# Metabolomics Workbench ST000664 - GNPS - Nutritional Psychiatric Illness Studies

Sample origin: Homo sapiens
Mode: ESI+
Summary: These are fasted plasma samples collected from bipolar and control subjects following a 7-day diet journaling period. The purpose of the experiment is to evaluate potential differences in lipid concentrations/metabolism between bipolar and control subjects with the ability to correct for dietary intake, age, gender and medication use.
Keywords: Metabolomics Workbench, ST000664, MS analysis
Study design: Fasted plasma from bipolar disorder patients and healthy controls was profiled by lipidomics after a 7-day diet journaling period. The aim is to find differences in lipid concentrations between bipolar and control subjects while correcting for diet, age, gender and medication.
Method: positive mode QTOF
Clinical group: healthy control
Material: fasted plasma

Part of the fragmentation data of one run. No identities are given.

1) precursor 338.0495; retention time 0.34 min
DOMINANT: 177.0349 179.0316 | INTERMEDIATE: 71.0348 88.0612 285.0338 | MINOR: 73.0311 90.0588 105.0879 232.0377 283.0408

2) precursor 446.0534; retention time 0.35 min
DOMINANT: 177.0428 179.0402 285.0483 338.0504 340.0452 | INTERMEDIATE: 181.0363 232.0424 283.0509 287.0432 | MINOR: 88.0639

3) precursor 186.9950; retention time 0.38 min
DOMINANT: 104.9924 112.8958 | INTERMEDIATE: 186.9949

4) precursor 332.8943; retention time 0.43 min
DOMINANT: 136.9406 234.9178 | INTERMEDIATE: 332.8952

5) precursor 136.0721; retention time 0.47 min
DOMINANT: 136.0737 | MINOR: 65.0380

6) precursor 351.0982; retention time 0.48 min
DOMINANT: 351.1028 | INTERMEDIATE: 112.8965 252.9177 268.9966 317.0558 | MINOR: 104.9898 186.9957 268.8327 291.0798 291.1219

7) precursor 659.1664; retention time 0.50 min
DOMINANT: 659.1667 | INTERMEDIATE: 581.2408 621.2107 623.2203 | MINOR: 425.1327 480.2072 517.0833 599.2393 599.2602 642.1535

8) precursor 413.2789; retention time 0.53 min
DOMINANT: 353.0268 413.2823 | INTERMEDIATE: 293.0049 | MINOR: 193.1321 232.9856 270.9424 270.9573 352.8793 352.9503 396.2780

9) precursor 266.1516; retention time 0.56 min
DOMINANT: 266.1540 | INTERMEDIATE: 87.0494 | MINOR: 55.0594 101.0574 121.0987 128.0694 168.1393 206.1215 249.0629 249.0773

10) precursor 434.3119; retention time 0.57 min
DOMINANT: 434.3119 | INTERMEDIATE: 59.0625 417.2197 | MINOR: 119.0852 120.0890 121.0923 135.0799 136.0846 283.1399 376.2606

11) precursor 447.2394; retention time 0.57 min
DOMINANT: 447.2378 | INTERMEDIATE: 59.0620 195.0369 430.1966 | MINOR: 60.0650 105.0735 253.0857 287.1906 411.2861 429.1793

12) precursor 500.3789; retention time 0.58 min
DOMINANT: 483.3497 500.3759 | INTERMEDIATE: 175.1327 | MINOR: 59.0511 117.0912 233.1740 291.2178 429.3313 447.3507 465.3501

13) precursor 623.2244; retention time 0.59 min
DOMINANT: 623.2232 | INTERMEDIATE: 325.0957 | MINOR: 195.0316 237.0832 337.0918 371.0524 425.1322 437.1792 453.1671 621.2331

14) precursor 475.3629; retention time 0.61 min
DOMINANT: 376.2579 475.3614 | INTERMEDIATE: 59.0627 | MINOR: 60.0646 100.1130 292.2067 293.1844 302.1885 387.1819

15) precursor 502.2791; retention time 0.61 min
DOMINANT: 502.2792 | INTERMEDIATE: 88.0773 119.0851 415.2110 | MINOR: 70.0664 135.0804 281.1384 295.1148 397.1954 500.6724

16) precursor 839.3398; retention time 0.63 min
DOMINANT: 453.1665 | INTERMEDIATE: 425.1355 839.3300

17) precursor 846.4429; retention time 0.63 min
DOMINANT: 415.2109 432.2383 | INTERMEDIATE: 119.0864 846.4406 | MINOR: 135.0810 281.1386

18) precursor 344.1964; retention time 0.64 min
DOMINANT: 59.0617 286.1434 327.0761 344.1969 | INTERMEDIATE: 85.0297 98.9847 201.0521 327.2000 | MINOR: 135.0450 327.0111

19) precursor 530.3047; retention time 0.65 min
DOMINANT: 116.1056 341.1092 454.1734 512.1873 530.3113 | INTERMEDIATE: 116.0767 341.1288 389.9956 415.2040 513.3591

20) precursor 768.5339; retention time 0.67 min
DOMINANT: 376.2595 453.1643 454.1719 | INTERMEDIATE: 393.2851 768.5269 | MINOR: 751.4793

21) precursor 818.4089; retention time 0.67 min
DOMINANT: 415.2099 432.2387 | INTERMEDIATE: 119.0844 387.1782 404.2041 818.4144 | MINOR: 135.0768 267.1114 281.1312

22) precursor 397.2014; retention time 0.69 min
DOMINANT: 119.0856 397.1989 | INTERMEDIATE: 149.0214 277.1099 | MINOR: 133.0631 150.0293 254.9865 263.1172 344.2735 380.2635

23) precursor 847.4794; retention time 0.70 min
DOMINANT: 415.2110 416.2150 432.2374 433.2409 | INTERMEDIATE: 119.0855 | MINOR: 120.0887 135.0802 281.1377 282.1416

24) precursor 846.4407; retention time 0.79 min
DOMINANT: 415.2122 | INTERMEDIATE: 119.0860 432.2390 846.4388 | MINOR: 135.0802 281.1386

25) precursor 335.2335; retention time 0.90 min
DOMINANT: 59.0626 | MINOR: 149.0213 210.0285 282.0527

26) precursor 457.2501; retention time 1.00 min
DOMINANT: 457.2515 | INTERMEDIATE: 59.0625 396.9877 422.3347 | MINOR: 161.1316 180.9806 397.1201 423.2417 440.2642 440.3505

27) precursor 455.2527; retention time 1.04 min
DOMINANT: 59.0627 455.2554 | MINOR: 263.1288 395.1821 397.1979

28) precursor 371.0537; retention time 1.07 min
DOMINANT: 59.0630 116.9685 195.0379 268.2667 | INTERMEDIATE: 135.1121 268.9480 270.9898 329.0105 353.0435 | MINOR: 134.9776

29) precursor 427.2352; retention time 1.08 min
DOMINANT: 427.2325 | INTERMEDIATE: 59.0623 232.9982 | MINOR: 148.8997 199.1902 216.9566 363.3253 391.3232 409.2979 409.3179

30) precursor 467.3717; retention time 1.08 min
DOMINANT: 413.3448 431.3518 467.3652 | INTERMEDIATE: 347.1495 403.3544 407.1593 449.3537 | MINOR: 265.2184 346.9550 389.3282

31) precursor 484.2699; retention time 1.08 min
DOMINANT: 263.1260 397.2027 403.3566 431.3525 449.3650 467.3751 484.2695 | INTERMEDIATE: 88.0763 119.0850 413.3459

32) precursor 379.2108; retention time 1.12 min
DOMINANT: 214.9528 | INTERMEDIATE: 149.0226 172.9351 196.9485 214.9731 232.9653 258.9416 258.9796 280.1056 379.2160

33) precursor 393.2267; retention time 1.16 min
DOMINANT: 376.2590 | INTERMEDIATE: 149.0220 150.0367 209.1269 357.2722 358.3067 376.2968 393.2260 | MINOR: 286.9775 314.9990

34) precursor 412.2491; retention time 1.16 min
DOMINANT: 100.1116 232.9845 293.0021 359.2898 412.2518 | INTERMEDIATE: 217.0144 325.2800 377.2415 377.3237 395.3185

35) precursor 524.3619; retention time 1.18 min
DOMINANT: 489.3581 515.8537 | INTERMEDIATE: 145.1052 461.3729 471.3283 471.3582 | MINOR: 59.0618 184.0762

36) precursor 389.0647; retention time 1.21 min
DOMINANT: 195.0360 | INTERMEDIATE: 116.9677 371.0568 | MINOR: 134.9778 152.9909 389.0669

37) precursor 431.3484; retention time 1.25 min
DOMINANT: 59.0626 431.3459 | INTERMEDIATE: 195.0343 237.0846 | MINOR: 116.9684 134.9794 195.8302 387.2614 417.0099

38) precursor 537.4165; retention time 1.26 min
DOMINANT: 501.3834 502.4012 | INTERMEDIATE: 279.2255 370.3109 417.1507 477.2756 479.2113 479.2355 519.4068 537.4135

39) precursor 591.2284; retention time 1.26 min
DOMINANT: 195.0354 | INTERMEDIATE: 116.9679 | MINOR: 59.0629 134.9781 397.2869 397.3060 449.0096 531.3463 532.2574 532.2892

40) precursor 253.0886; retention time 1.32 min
DOMINANT: 116.9684 195.0368 | INTERMEDIATE: 59.0632 | MINOR: 88.9365 114.9532 134.9782 152.9909 253.0901

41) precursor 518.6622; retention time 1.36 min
DOMINANT: 184.0738 455.1811 459.2205 465.2998 494.3251 | INTERMEDIATE: 104.1101 483.3105 500.3333 500.4218 502.3273

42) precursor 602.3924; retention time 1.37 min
DOMINANT: 544.3386 | INTERMEDIATE: 184.0744 602.3946 | MINOR: 104.1082 526.3324

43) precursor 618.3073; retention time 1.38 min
DOMINANT: 618.3091 | INTERMEDIATE: 502.2640 558.2855 | MINOR: 104.1089 319.1947 424.3386 439.2001 443.1902 455.1879 499.2129

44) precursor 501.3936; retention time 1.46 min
DOMINANT: 458.2373 | INTERMEDIATE: 59.0628 307.2205 314.7653 397.0352 458.2621 465.3666 465.3864 483.3879 484.3379

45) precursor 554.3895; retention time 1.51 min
DOMINANT: 496.3363 | INTERMEDIATE: 184.0733 554.3862 | MINOR: 478.3276 501.3913 519.4064 537.4105

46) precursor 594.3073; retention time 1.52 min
DOMINANT: 594.3083 | INTERMEDIATE: 534.2840 | MINOR: 104.1092 162.9477 400.3413 431.1877 475.2173 478.2565 534.1985 577.4070

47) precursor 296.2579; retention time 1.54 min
DOMINANT: 149.0238 279.2216 296.2581 | INTERMEDIATE: 116.9676 195.0371 196.0390 197.0378 238.0883 279.1451 279.1711

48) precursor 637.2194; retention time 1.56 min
DOMINANT: 577.3726 637.2189 | INTERMEDIATE: 59.0630 443.3127 533.1893 | MINOR: 217.0090 517.3404 522.7524 577.4265 581.3400

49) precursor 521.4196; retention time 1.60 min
DOMINANT: 184.0739 195.0352 521.4144 | INTERMEDIATE: 104.1072 116.9683 185.0762 462.2596 503.3282 503.4060 | MINOR: 461.2517

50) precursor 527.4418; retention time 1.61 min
DOMINANT: 527.4413 | INTERMEDIATE: 59.0635 | MINOR: 104.1087 133.0823 327.2062 328.1974 333.2024 478.3219 510.4096 518.3252

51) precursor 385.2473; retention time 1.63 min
DOMINANT: 59.0627 385.2519 | MINOR: 195.1658 267.1683

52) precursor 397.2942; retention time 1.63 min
DOMINANT: 149.0231 271.1549 397.2906 | INTERMEDIATE: 119.0873 121.0706 207.1039 256.9543 277.0239 295.0520 380.2210

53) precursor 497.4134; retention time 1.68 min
DOMINANT: 184.0741 479.3330 | INTERMEDIATE: 104.1085 185.0766 | MINOR: 86.0980 105.1115 125.0004 314.2772 420.2586 495.7527

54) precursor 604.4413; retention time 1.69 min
DOMINANT: 546.3593 604.4415 | INTERMEDIATE: 587.4208 | MINOR: 133.0868 184.0751 305.2481 349.2755 447.2556 485.2864 528.3473

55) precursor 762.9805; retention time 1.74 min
DOMINANT: 762.9756 | INTERMEDIATE: 515.3167 | MINOR: 104.1058 184.0688 449.0004 496.3462 518.3114 534.2828 703.2278 703.3168

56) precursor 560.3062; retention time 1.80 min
DOMINANT: 560.3080 | INTERMEDIATE: 501.2380 543.3898 | MINOR: 104.1081 133.0861 165.0935 305.2458 403.2333 525.4399 543.4594

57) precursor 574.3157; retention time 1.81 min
DOMINANT: 557.2960 | INTERMEDIATE: 119.0860 421.2071 423.2216 574.3195 | MINOR: 184.0746 271.1377 289.1501 355.1242 539.2921

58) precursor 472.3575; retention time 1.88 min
DOMINANT: 315.1843 455.3367 472.3619 | MINOR: 121.0668 133.0862 165.0934 261.2252 391.3651 437.3665 453.8753

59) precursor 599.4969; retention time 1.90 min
DOMINANT: 319.1931 599.4926 | INTERMEDIATE: 59.0628 | MINOR: 184.0730 195.0357 237.0833 337.2040 539.2227 539.2551 581.4560

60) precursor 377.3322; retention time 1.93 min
DOMINANT: 256.9648 319.1945 377.3318 | INTERMEDIATE: 59.0628 274.9734 | MINOR: 98.9775 195.0351 316.9909 337.2025 342.3052

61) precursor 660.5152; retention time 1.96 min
DOMINANT: 660.5118 | INTERMEDIATE: 319.1942 320.1982 461.2835 600.4368 | MINOR: 89.0615 133.0863 459.2792 460.2831 643.4855

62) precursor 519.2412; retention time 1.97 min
DOMINANT: 217.0197 238.9976 325.2107 519.2434 | INTERMEDIATE: 459.2227 460.2455 460.2576 501.3954 | MINOR: 389.3373 401.2031

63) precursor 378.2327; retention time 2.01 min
DOMINANT: 319.1933 | INTERMEDIATE: 256.9680 257.9700 279.0912 320.1982 337.2095 378.2356 | MINOR: 139.0033 201.0564 279.1129

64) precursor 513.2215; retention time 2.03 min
DOMINANT: 513.2247 | INTERMEDIATE: 184.0742 185.0768 186.0759 232.9849 319.1923 495.3538 510.3622 | MINOR: 195.0362 250.9928

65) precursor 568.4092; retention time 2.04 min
DOMINANT: 510.3552 | INTERMEDIATE: 184.0730 568.4047 | MINOR: 104.1078 492.3439

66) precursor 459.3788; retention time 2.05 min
DOMINANT: 59.0634 459.3806 | MINOR: 338.9609 442.3253

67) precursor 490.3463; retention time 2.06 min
DOMINANT: 59.0631 295.1334 371.2919 437.3527 | INTERMEDIATE: 138.1074

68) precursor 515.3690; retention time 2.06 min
DOMINANT: 515.3759 | INTERMEDIATE: 265.1823 273.1846 411.1569 416.2128 456.2918 462.3903 | MINOR: 100.1208 195.0369 235.0820

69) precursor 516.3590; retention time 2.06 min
DOMINANT: 516.3640 | INTERMEDIATE: 457.2932 499.3989 | MINOR: 161.0275 327.2810 407.3568 413.2601 413.2788 457.2714 481.4169

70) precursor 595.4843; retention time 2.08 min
DOMINANT: 195.0361 401.1931 559.4688 560.4678 577.4833 | INTERMEDIATE: 184.0720 405.3666 535.1972 542.4702 560.4926

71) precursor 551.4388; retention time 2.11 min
DOMINANT: 534.2957 551.4397 | INTERMEDIATE: 59.0634 119.0865 | MINOR: 120.0880 133.0624 237.1593 238.1674 471.3734 492.2659

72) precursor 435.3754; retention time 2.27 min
DOMINANT: 435.3755 | INTERMEDIATE: 59.0623 377.1964 | MINOR: 195.0352 314.9880 399.3219 400.3160 400.3499 417.3395 418.3278

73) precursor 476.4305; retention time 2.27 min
DOMINANT: 295.1953 296.1978 356.2196 476.4309 | INTERMEDIATE: 100.1127 313.2064 314.2104 | MINOR: 355.2104 355.2318 416.2345

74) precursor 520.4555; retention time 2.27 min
DOMINANT: 184.0730 520.4547 | INTERMEDIATE: 100.1082 104.1113 195.0401 337.2596 460.2085 502.3330 | MINOR: 485.3132 503.3932

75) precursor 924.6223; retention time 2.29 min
DOMINANT: 377.3296 394.3515 | INTERMEDIATE: 195.1229 411.0450 | MINOR: 217.0199 412.0454 531.2727 668.2790

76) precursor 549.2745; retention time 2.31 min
DOMINANT: 532.2781 | INTERMEDIATE: 119.0857 355.2812 489.2221 | MINOR: 120.0891 133.0647 232.9834 263.1274 264.1311 398.2075

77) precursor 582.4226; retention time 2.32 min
DOMINANT: 524.3706 | INTERMEDIATE: 184.0738 582.4305 | MINOR: 506.3496 529.4274 547.4376 565.4467

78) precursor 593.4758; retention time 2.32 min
DOMINANT: 593.4730 | INTERMEDIATE: 399.3061 558.4613 | MINOR: 295.1913 296.1987 319.1937 473.2430 557.4607 575.4615 576.4597

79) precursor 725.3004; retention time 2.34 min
DOMINANT: 195.0368 | INTERMEDIATE: 665.3988 725.2958 | MINOR: 116.9683 217.0149 469.0786 531.2538 665.0258 667.2621

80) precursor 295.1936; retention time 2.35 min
DOMINANT: 295.1949 | INTERMEDIATE: 116.9677 195.0354 237.0844 | MINOR: 56.9676 196.0394 211.0890 223.1030 237.1112 277.2150

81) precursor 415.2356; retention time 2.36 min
DOMINANT: 295.1947 | INTERMEDIATE: 313.2036 355.2135 | MINOR: 296.2017 303.0912 373.2274

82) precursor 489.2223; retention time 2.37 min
DOMINANT: 232.9819 | INTERMEDIATE: 148.8818 195.0340 251.0014 294.9871 | MINOR: 116.9693 146.8733 295.0046 295.2175 369.2164

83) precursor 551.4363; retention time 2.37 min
DOMINANT: 295.1945 534.2950 551.4350 | INTERMEDIATE: 59.0625 119.0848 184.0732 237.1674 238.1672 414.1949 491.2326

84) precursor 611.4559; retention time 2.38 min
DOMINANT: 295.1945 524.3675 551.4298 558.4641 576.4659 594.4782 | INTERMEDIATE: 279.2320 280.2331 313.2024 404.3665

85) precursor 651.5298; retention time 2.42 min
DOMINANT: 651.5310 | INTERMEDIATE: 59.0624 184.0728 185.0776 | MINOR: 124.9991 395.0682 457.2557 457.3251 490.3079 593.4614

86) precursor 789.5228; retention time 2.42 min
DOMINANT: 195.0356 595.4291 | INTERMEDIATE: 401.1856 546.3480 789.5334 | MINOR: 116.9658 465.2272 487.2844 626.2031 729.3590

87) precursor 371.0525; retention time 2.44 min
DOMINANT: 195.0368 371.0536 | INTERMEDIATE: 59.0639 116.9670 268.9501 311.0049 329.0040 353.0526 | MINOR: 268.2672 355.0722

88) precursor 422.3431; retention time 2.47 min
DOMINANT: 313.2747 321.2089 387.3124 | INTERMEDIATE: 405.3235 | MINOR: 75.0466 195.0377 239.2390 339.2199 381.2425 422.3484

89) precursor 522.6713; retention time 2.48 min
DOMINANT: 184.0752 504.3457 | INTERMEDIATE: 104.1053 166.0660 468.3918 504.4060 505.4247 | MINOR: 487.4171 504.4273 507.3549

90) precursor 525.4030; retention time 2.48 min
DOMINANT: 184.0738 507.3638 | INTERMEDIATE: 104.1082 185.0769 | MINOR: 86.0975 105.1109 124.9999 342.3079 448.2910 523.6971

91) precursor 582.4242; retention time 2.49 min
DOMINANT: 524.3707 | INTERMEDIATE: 184.0736 582.4215 | MINOR: 104.1076 506.3599

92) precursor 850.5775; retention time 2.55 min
DOMINANT: 546.3513 850.5867 | INTERMEDIATE: 465.2314 | MINOR: 487.2775 524.3793 568.3372 595.4425 656.4306 790.4006 790.4804

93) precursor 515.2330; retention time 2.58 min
DOMINANT: 515.2380 | INTERMEDIATE: 232.9831 | MINOR: 148.8899 217.0178 250.9904 251.0053 321.2084 321.2365 434.3940 455.1491

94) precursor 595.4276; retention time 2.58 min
DOMINANT: 595.4284 | INTERMEDIATE: 401.1960 559.4704 560.4736 577.4811 | MINOR: 279.2328 316.2047 405.3747 435.3468 578.4863

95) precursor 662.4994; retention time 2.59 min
DOMINANT: 321.2104 380.2491 | INTERMEDIATE: 541.2214 603.4673 604.4750 | MINOR: 184.0690 322.2112 602.2667 602.2899 627.4887

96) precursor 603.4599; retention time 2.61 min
DOMINANT: 321.2086 603.4649 | INTERMEDIATE: 339.2223 | MINOR: 543.2359

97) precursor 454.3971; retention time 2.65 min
DOMINANT: 240.1519 454.3975 | INTERMEDIATE: 89.0612 133.0876 239.1505 241.1556 391.3588 419.3543 437.3690 | MINOR: 149.0220

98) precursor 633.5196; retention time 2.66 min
DOMINANT: 633.5150 | INTERMEDIATE: 59.0623 | MINOR: 335.2016 353.1995 355.2193 473.3445 513.2617 534.2910 575.3727 597.4290

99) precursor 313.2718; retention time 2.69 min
DOMINANT: 313.2727 | INTERMEDIATE: 91.0562 149.0238 | MINOR: 57.0718 69.0737 95.0844 222.8970 227.1757 257.2505 296.2198

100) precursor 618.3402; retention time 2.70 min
DOMINANT: 531.2769 618.3400 | INTERMEDIATE: 119.0853 263.1262 337.2330 339.2512 583.3693 | MINOR: 88.0772 340.2468 411.1734
